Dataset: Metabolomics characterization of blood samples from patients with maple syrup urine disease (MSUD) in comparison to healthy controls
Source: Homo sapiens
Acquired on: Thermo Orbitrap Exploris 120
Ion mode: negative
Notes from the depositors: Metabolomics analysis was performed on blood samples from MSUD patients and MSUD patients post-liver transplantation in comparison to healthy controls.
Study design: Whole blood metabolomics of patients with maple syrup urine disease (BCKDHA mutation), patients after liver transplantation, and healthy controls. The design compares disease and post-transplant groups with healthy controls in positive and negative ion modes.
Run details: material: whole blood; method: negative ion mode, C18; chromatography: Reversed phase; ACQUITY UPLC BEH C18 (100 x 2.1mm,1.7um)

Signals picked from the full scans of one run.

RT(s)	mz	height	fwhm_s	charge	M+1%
92	182.9465	3.1e5	16	-	-
93	80.9738	2.5e6	2	-	-
93	187.0413	1.2e6	16	-	-
93	207.8362	1.1e6	16	-	-
93	99.9247	5.6e5	30	-	-
93	159.8592	5.0e5	18	-	-
93	215.8858	6.1e5	14	-	-
93	163.8393	3.3e5	18	-	-
94	158.9777	1.3e6	14	-	-
94	257.8189	4.1e5	14	-	-
94	111.0189	1.8e6	111	-	-
94	104.9528	1.5e6	5	-	-
94	213.8888	1.0e6	14	-	-
94	243.9678	6.1e5	15	-	-
94	184.9436	2.9e5	14	-	-
94	132.9453	1.4e6	3	-	-
94	201.0375	1.1e6	15	-	-
94	91.0004	3.5e5	5	-	-
95	80.9738	2.6e6	6	-	-
95	89.0081	9.9e5	4	-	-
95	90.9868	6.0e5	5	-	-
95	172.9850	3.6e5	21	-	-
95	157.8621	7.8e5	18	-	-
95	170.8325	4.1e5	20	-	-
95	90.0266	2.2e6	10	-	-
95	162.9562	6.5e5	23	-	-
95	91.0181	6.0e5	2	-	-
95	146.9696	4.0e5	12	-	-
95	343.0235	3.1e5	8	-	-
95	98.9728	3.1e5	11	-	-
96	96.9864	4.0e5	1	-	-
96	157.0110	2.1e6	29	-	-
97	132.9453	1.2e6	17	-	-
97	341.0266	9.7e5	8	-	-
97	96.9510	4.0e5	4	-	-
97	171.9462	9.5e5	26	-	-
97	284.0719	8.2e5	8	-	-
99	128.0343	1.6e6	48	-	-
99	295.0933	5.4e5	7	-	-
99	91.0000	4.0e5	5	-	-
